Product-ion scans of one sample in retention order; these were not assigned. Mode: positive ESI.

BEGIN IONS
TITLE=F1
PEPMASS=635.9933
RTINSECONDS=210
70.065 14
86.094 38
120.077 33
129.098 100
130.048 24
136.072 24
147.073 36
173.124 19
201.118 35
293.177 20
326.163 26
363.188 17
415.727 15
570.314 19
END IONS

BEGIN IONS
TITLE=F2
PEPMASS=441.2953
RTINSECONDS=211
86.095 26
116.067 39
185.159 100
186.162 11
213.153 63
214.157 7
229.148 27
END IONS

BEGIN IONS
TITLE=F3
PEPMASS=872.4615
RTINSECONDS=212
129.098 27
147.072 8
185.159 9
246.138 8
456.270 9
502.286 7
570.308 10
736.382 8
766.387 7
766.890 7
799.427 8
799.932 8
863.951 6
872.462 100
END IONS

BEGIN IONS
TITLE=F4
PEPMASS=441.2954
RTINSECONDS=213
72.080 5
86.095 31
116.067 41
136.072 4
185.159 100
186.162 11
213.153 54
214.157 7
229.148 27
END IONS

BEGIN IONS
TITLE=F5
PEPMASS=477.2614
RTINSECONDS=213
86.095 16
110.070 6
120.077 14
129.099 15
157.092 67
158.092 6
173.119 6
205.094 100
206.099 6
207.091 7
217.131 15
222.107 8
233.089 27
245.180 24
END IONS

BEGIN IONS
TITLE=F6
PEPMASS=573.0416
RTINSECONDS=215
86.094 17
110.068 21
120.077 28
129.099 31
136.071 16
346.703 36
360.699 15
446.722 100
447.225 54
447.724 18
470.261 18
489.266 17
503.263 19
503.763 14
END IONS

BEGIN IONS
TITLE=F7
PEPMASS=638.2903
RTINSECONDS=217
129.098 13
222.106 29
293.178 21
300.109 10
371.145 8
387.709 8
396.219 100
396.720 42
397.221 10
456.237 24
457.236 10
474.247 23
475.254 8
638.287 9
END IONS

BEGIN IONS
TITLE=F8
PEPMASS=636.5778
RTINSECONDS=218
86.095 7
129.098 13
136.071 7
169.130 7
183.142 6
197.122 7
300.111 11
371.150 7
387.706 8
396.219 100
396.721 45
397.223 12
425.232 6
454.181 9
END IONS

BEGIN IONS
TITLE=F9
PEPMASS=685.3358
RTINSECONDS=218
86.094 12
120.077 13
129.099 17
136.071 59
200.133 10
201.117 13
233.085 14
250.109 18
261.080 13
278.105 100
279.107 18
346.167 10
391.187 56
504.263 10
END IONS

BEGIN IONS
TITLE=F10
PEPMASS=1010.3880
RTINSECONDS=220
110.069 74
120.078 12
159.087 25
181.103 31
209.097 43
306.111 16
324.121 45
435.213 13
966.620 11
991.381 12
991.878 12
1005.635 14
1006.136 13
1010.387 100
END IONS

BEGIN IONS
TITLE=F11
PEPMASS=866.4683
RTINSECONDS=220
129.099 1
136.071 1
138.051 1
159.084 1
650.809 1
864.443 1
866.468 100
END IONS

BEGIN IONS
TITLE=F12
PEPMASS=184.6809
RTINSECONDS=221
84.080 22
100.110 100
101.113 5
126.124 49
END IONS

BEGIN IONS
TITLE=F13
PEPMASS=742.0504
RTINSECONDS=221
169.128 6
183.145 7
211.139 6
300.112 13
371.148 8
425.230 8
454.184 7
472.193 9
472.277 100
473.280 24
704.021 8
704.355 11
704.692 6
742.051 31
END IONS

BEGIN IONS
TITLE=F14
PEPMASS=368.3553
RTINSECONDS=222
100.110 100
126.125 13
278.240 6
323.297 7
368.355 57
END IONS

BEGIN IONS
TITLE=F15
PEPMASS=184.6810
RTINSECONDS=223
69.067 5
84.080 13
98.092 4
100.110 100
101.113 6
126.124 52
127.130 9
143.113 5
END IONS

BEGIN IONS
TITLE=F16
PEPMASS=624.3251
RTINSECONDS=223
166.082 6
253.112 8
477.978 4
539.994 10
622.015 100
END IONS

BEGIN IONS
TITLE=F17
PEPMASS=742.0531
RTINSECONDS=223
129.099 14
169.128 9
197.124 6
211.139 8
300.113 12
371.146 9
425.228 10
472.195 7
472.277 100
473.280 26
585.277 6
704.023 6
738.422 6
742.052 26
END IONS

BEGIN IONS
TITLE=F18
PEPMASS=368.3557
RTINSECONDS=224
100.110 68
103.052 29
126.124 9
131.046 100
132.050 12
144.077 8
146.057 8
163.071 33
164.074 6
188.066 35
189.071 6
205.092 13
323.294 6
368.356 56
END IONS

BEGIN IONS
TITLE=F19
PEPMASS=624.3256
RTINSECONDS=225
477.978 4
539.994 11
558.005 4
622.016 100
END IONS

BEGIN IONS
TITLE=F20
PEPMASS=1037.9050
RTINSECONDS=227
110.070 8
159.089 15
175.105 8
221.099 46
249.094 72
250.096 9
320.130 24
435.156 69
436.158 15
1019.147 8
1019.398 9
1033.399 8
1033.648 10
1037.904 100
END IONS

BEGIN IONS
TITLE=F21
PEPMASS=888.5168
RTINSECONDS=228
129.053 8
147.061 7
380.325 12
398.336 17
416.347 9
868.493 45
869.493 21
870.506 42
871.508 22
872.517 7
884.488 26
885.492 52
886.501 100
888.515 44
END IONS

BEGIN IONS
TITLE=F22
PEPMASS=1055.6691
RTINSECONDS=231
110.070 43
120.078 16
159.089 29
324.128 11
349.159 21
377.151 47
378.198 17
435.216 11
448.191 21
563.214 68
564.216 18
1051.414 19
1051.657 11
1055.669 100
END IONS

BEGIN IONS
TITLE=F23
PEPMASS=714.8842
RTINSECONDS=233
70.066 6
129.100 7
197.126 8
203.063 5
274.099 7
300.115 9
371.152 9
425.231 7
454.190 5
472.198 8
552.823 100
553.324 59
553.825 22
554.327 8
END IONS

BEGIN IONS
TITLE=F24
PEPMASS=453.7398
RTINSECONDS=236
85.028 11
126.126 4
129.052 6
157.099 6
253.192 17
254.196 4
271.203 7
382.175 8
396.322 9
414.332 100
415.335 34
453.739 62
END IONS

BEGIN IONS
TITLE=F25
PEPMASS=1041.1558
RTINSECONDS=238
110.070 30
130.064 25
136.074 14
159.089 51
175.104 22
233.125 27
318.141 18
349.159 24
377.153 50
435.216 20
448.188 28
563.213 100
564.215 22
1041.153 67
END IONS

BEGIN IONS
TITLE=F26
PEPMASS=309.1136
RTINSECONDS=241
71.049 9
73.029 4
75.046 5
83.049 8
85.028 100
87.044 6
97.028 7
99.042 6
111.043 8
127.034 8
129.053 46
147.063 21
171.060 4
END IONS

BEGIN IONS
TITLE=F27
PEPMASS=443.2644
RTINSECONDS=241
85.028 4
398.337 100
399.340 34
END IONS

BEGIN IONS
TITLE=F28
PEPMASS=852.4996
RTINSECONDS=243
850.484 3
852.502 100
END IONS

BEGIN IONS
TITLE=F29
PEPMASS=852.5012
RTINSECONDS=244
850.485 1
852.502 100
END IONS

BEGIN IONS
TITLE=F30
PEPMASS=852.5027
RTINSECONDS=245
852.504 100
852.894 2
852.994 2
END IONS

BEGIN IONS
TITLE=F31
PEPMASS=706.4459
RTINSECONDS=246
704.431 5
706.446 100
END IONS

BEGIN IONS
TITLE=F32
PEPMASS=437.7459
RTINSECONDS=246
85.028 9
111.043 4
129.054 9
171.065 4
398.338 100
399.341 29
400.336 5
437.746 17
END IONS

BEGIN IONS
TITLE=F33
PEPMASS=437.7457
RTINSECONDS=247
85.027 9
91.055 5
129.054 16
129.101 7
136.073 9
147.062 5
317.684 5
398.337 100
399.342 31
437.746 31
END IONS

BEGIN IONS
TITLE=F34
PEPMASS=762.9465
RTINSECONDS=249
169.095 35
173.126 55
187.142 41
215.136 30
245.183 41
252.132 100
270.142 79
365.215 22
383.227 23
514.319 82
631.853 33
632.352 23
640.861 24
641.358 27
END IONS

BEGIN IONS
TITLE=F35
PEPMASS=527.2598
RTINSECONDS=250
110.071 27
120.079 100
121.082 9
166.084 50
173.127 34
217.131 31
245.125 11
253.092 21
338.180 16
368.117 10
414.185 8
422.198 7
470.723 10
522.258 10
END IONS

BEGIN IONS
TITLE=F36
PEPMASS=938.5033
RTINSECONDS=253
894.515 6
895.518 3
896.521 1
938.504 100
END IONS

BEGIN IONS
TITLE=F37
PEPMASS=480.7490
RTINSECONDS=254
110.071 17
120.079 32
129.053 13
129.101 32
173.129 15
217.131 10
219.145 10
246.176 15
253.089 10
255.047 8
398.339 100
399.342 37
458.753 8
480.746 33
END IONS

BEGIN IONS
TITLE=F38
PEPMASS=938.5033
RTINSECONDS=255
894.514 8
895.519 4
896.521 1
938.504 100
END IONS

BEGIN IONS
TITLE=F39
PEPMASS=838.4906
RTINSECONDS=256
110.070 2
129.100 1
136.074 2
383.322 2
384.335 2
838.488 100
END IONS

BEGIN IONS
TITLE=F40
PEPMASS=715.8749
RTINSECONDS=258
118.086 25
120.079 94
165.102 21
229.117 100
230.117 24
247.125 26
258.106 32
276.134 62
326.168 32
357.175 55
372.188 38
375.185 29
582.320 22
697.346 43
END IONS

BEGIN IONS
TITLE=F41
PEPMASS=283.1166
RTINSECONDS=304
91.054 13
119.049 100
120.053 11
137.060 5
END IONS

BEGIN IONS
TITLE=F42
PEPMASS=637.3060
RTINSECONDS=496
147.116 7
239.044 5
337.023 28
338.026 6
393.086 37
394.094 6
469.113 5
525.183 28
526.184 11
581.243 100
582.248 38
583.246 7
637.307 50
END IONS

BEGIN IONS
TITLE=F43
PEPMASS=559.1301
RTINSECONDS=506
80.946 5
559.131 100
END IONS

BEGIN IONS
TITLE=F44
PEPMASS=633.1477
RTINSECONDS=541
223.062 5
225.052 4
227.044 3
285.008 4
286.009 3
287.005 4
299.061 6
300.060 3
301.060 3
355.069 6
356.068 4
357.067 9
359.027 2
633.148 100
END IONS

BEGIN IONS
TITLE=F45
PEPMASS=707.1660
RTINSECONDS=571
80.944 4
203.052 4
284.818 3
285.007 3
299.059 6
300.062 3
355.074 5
357.064 5
358.067 3
707.169 100
END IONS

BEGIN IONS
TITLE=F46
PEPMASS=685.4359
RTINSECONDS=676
158.964 2
685.436 100
END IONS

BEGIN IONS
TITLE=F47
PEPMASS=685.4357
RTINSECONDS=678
176.063 1
216.921 1
226.950 2
243.941 1
685.436 100
END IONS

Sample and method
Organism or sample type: Solanum tuberosum
Acquired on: maXis
Preparation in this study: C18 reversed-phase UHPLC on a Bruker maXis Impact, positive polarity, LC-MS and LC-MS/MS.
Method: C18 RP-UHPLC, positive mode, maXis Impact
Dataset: Food potato 2018
